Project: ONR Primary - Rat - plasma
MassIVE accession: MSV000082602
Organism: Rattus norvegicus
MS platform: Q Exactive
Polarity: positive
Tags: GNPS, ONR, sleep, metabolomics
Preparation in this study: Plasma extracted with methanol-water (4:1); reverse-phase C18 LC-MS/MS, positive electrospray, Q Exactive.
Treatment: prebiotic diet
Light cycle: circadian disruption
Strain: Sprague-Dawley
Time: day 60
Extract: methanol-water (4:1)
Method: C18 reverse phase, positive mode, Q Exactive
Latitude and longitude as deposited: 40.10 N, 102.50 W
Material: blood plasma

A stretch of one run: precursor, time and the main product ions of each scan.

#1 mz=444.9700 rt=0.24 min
strong (>30%): 80.948 82.945 96.922 112.896 114.893 134.019 140.068 191.040 191.076
medium (5-30%): 98.919 200.039 209.049 219.083 270.860

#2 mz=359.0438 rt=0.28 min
strong (>30%): 269.048 359.044
medium (5-30%): 62.982 132.003 199.991 204.024 255.033 257.048 287.059 301.038
weak (<5%): 134.019 138.053 146.019 315.053

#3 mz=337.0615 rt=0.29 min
strong (>30%): 337.061
medium (5-30%): 132.003 138.052 146.019 175.045 178.009 203.076 204.024 217.056 221.087 233.051 247.066 279.056
weak (<5%): 80.948

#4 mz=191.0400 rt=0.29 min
strong (>30%): 191.040
medium (5-30%): 173.030
weak (<5%): 58.066 62.982 80.948 84.081 84.960 174.014

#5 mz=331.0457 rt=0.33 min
strong (>30%): 56.965 225.055 243.065 269.044 287.055 305.065 331.048
medium (5-30%): 125.107 164.023 199.075 201.055 217.086 231.065 261.076

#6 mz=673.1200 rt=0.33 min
strong (>30%): 315.079 337.062 381.025
medium (5-30%): 199.991 203.077 204.024 279.056
weak (<5%): 247.066

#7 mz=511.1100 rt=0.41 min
strong (>30%): 287.054 331.045
medium (5-30%): 225.055 243.065 269.045 305.065
weak (<5%): 199.076 261.077 332.049 349.056

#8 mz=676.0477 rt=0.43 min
strong (>30%): 58.066 287.053 331.047
medium (5-30%): 65.904 108.895 164.815 186.911 225.055 243.065 305.066 420.986 438.995 504.023 646.928

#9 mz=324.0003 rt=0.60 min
strong (>30%): 264.988
medium (5-30%): 129.933 158.960 164.151 186.038 196.998 198.953 212.970 239.009 242.974
weak (<5%): 173.143

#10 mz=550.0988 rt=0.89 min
strong (>30%): 188.071 205.097
medium (5-30%): 112.100 146.060 302.020 346.009
weak (<5%): 189.074

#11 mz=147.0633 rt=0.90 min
strong (>30%): 118.065
medium (5-30%): 91.054 119.069 147.064

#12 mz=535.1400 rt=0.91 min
strong (>30%): 287.055 331.045
medium (5-30%): 100.007 225.055 243.066 269.044 305.063 349.055 427.891

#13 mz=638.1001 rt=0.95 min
strong (>30%): 132.066 160.060 293.097
weak (<5%): 267.835

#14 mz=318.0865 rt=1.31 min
strong (>30%): 318.088
medium (5-30%): 64.065 164.055 234.813 254.026

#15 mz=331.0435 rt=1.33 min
strong (>30%): 56.965 225.054 243.065 287.054 331.048
medium (5-30%): 72.960 142.018 144.032 164.024 199.075 231.066 261.076 269.043 305.065

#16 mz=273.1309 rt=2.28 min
strong (>30%): 273.130
medium (5-30%): 58.066 60.897 81.070 126.092 135.045 223.072 232.927

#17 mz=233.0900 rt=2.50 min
strong (>30%): 146.060 174.055
medium (5-30%): 60.045 120.045 191.081
weak (<5%): 175.058

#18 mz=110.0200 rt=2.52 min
strong (>30%): 87.004
medium (5-30%): 67.055 96.009
weak (<5%): 77.999

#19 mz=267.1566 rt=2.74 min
strong (>30%): 225.969 267.156
medium (5-30%): 107.881 117.057 126.141 137.987 143.073 224.973 239.197
weak (<5%): 188.958 250.864

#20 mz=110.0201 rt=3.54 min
strong (>30%): 87.004
medium (5-30%): 67.055 96.009
weak (<5%): 72.937 77.999 81.070

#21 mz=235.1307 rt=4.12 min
strong (>30%): 193.930 211.941 235.131
medium (5-30%): 102.055 151.075 171.033 188.925 189.043
weak (<5%): 185.006

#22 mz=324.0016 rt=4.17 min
strong (>30%): 264.988
medium (5-30%): 61.915 139.921 158.959 196.998 198.953 212.969 237.999 282.997 324.001

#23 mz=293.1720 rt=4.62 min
strong (>30%): 132.066 160.060 293.172
medium (5-30%): 101.060 209.129

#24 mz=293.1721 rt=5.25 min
strong (>30%): 270.078 293.172
medium (5-30%): 52.075 55.055 72.937 111.985 113.963 118.026 131.974 252.067

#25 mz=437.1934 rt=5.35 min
strong (>30%): 437.194
medium (5-30%): 259.917 263.949 349.948
weak (<5%): 120.866 131.874 213.885 237.814 386.267

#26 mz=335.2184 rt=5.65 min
strong (>30%): 335.220
medium (5-30%): 80.055
weak (<5%): 81.088 85.935

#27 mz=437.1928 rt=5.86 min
strong (>30%): 259.917 263.949 349.949 437.194
medium (5-30%): 127.828 130.161 197.891 213.886 215.902 251.948 267.085 331.939 409.974 414.973

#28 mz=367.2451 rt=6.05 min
strong (>30%): 367.246
medium (5-30%): 264.988
weak (<5%): 88.935 91.857 184.126 198.954 212.969 251.983

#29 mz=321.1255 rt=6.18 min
strong (>30%): 113.964 274.851 298.109
medium (5-30%): 70.958 72.937 90.948 113.114 131.975 256.842 280.099 295.281

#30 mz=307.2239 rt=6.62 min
strong (>30%): 307.225
medium (5-30%): 81.070 95.085 97.065 109.101 119.902 121.101 123.116 135.117 155.997
weak (<5%): 69.958 94.027

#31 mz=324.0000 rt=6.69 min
strong (>30%): 264.988
medium (5-30%): 127.153 158.959 195.967 196.998 198.954 206.141 206.929 210.955 212.969 238.001 263.838 282.993 324.002

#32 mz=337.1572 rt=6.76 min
strong (>30%): 291.125
medium (5-30%): 218.869 271.099 273.114 296.129 309.136
weak (<5%): 72.937 80.984 86.019 253.087 259.861 269.083 291.155 314.141

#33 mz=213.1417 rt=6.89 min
strong (>30%): 131.930 149.940
medium (5-30%): 90.903 148.969 167.951 213.142
weak (<5%): 172.957

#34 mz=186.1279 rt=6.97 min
strong (>30%): 186.128
medium (5-30%): 84.960 85.914 88.022 117.959 121.967 122.965 140.030 181.014

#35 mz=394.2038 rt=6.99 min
strong (>30%): 353.177 371.188
medium (5-30%): 257.922 261.956 351.162 372.191
weak (<5%): 354.183 394.202

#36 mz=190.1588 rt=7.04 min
strong (>30%): 149.023 190.159
medium (5-30%): 149.941 167.951 167.976
weak (<5%): 66.042 125.963

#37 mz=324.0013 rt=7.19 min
strong (>30%): 193.122 264.988
medium (5-30%): 105.042 107.058 158.959 168.191 196.998 198.953 212.969 238.001 239.010 281.989 282.999 324.001

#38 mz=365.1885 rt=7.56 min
strong (>30%): 301.146 319.156
medium (5-30%): 279.104 281.120 283.135 297.114 299.130 302.149 320.159 324.162 337.166
weak (<5%): 72.937 90.948 342.172

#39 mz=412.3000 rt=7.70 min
strong (>30%): 376.319
medium (5-30%): 129.055 377.321 412.295
weak (<5%): 69.034 83.049 97.102 159.080 274.060 293.205

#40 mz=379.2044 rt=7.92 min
strong (>30%): 295.135 315.161 333.172
medium (5-30%): 293.119 297.152 313.145 316.164 333.408
weak (<5%): 105.108 137.973 146.973 155.173 226.923 337.171

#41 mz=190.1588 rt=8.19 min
strong (>30%): 190.159
medium (5-30%): 149.023
weak (<5%): 149.940 156.970 167.951 173.083 182.159

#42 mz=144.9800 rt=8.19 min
strong (>30%): 121.966
medium (5-30%): 62.929 103.956

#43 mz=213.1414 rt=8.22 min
strong (>30%): 131.930 149.940
medium (5-30%): 90.903 167.951 172.957 213.142
weak (<5%): 145.043 195.131

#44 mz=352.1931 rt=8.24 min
strong (>30%): 307.134 309.151 329.177 347.188
medium (5-30%): 72.937 311.166 325.147 327.162 330.180
weak (<5%): 70.958 90.948 111.875 244.726 308.139

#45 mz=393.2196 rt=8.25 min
strong (>30%): 329.177 347.188
medium (5-30%): 307.135 309.151 311.166 325.146 327.162 330.180
weak (<5%): 72.937 90.948 352.193 365.196

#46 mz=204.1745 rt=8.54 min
strong (>30%): 113.964 131.974 204.175
medium (5-30%): 72.937 154.990
weak (<5%): 90.948

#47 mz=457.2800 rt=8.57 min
strong (>30%): 457.277
medium (5-30%): 224.157 242.076 300.780 341.891 389.973 427.013

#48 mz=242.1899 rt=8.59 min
strong (>30%): 242.191
weak (<5%): 54.981 91.998

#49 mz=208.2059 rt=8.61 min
strong (>30%): 117.959 208.206
medium (5-30%): 115.964 135.970 149.060 185.997
weak (<5%): 83.069 84.960 95.086 121.101 133.973 135.117 150.065 166.096

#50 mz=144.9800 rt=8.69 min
strong (>30%): 121.966
medium (5-30%): 62.929 103.955

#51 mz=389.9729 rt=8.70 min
strong (>30%): 132.003 146.019 204.942 279.003 291.972 301.992 321.983 345.983 389.974
medium (5-30%): 149.899 218.957 222.951 253.025 273.962

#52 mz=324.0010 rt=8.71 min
strong (>30%): 264.988
medium (5-30%): 112.930 158.960 181.951 196.938 196.998 198.954 212.970 238.002 239.009 251.980 281.990 282.999 324.001

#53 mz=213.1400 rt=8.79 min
strong (>30%): 131.930 149.940 213.141
medium (5-30%): 90.903 129.048 145.043 148.943 167.951 172.956 195.131
weak (<5%): 88.076

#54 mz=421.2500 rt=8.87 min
strong (>30%): 357.208 375.219
medium (5-30%): 335.167 337.182 339.199 355.193 358.213 400.280
weak (<5%): 51.914 72.913 103.870 105.119 128.072

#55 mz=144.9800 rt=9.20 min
strong (>30%): 121.966
medium (5-30%): 62.929 103.956

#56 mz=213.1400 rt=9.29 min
strong (>30%): 131.930 149.940 213.141
medium (5-30%): 88.076 90.903 129.048 145.043 195.131
weak (<5%): 131.027 167.950 197.112

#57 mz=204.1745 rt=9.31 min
strong (>30%): 113.964 131.974
medium (5-30%): 154.990 204.175
weak (<5%): 72.937

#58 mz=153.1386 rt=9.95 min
strong (>30%): 153.139
medium (5-30%): 89.002 98.007
weak (<5%): 97.010 100.014

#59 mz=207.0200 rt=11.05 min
strong (>30%): 115.964 133.974
medium (5-30%): 184.001
weak (<5%): 116.972 156.991 201.074

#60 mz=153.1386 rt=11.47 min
strong (>30%): 153.139
medium (5-30%): 89.002 98.007
weak (<5%): 65.062 88.004 97.010 100.014 101.011 102.080 117.960 135.970
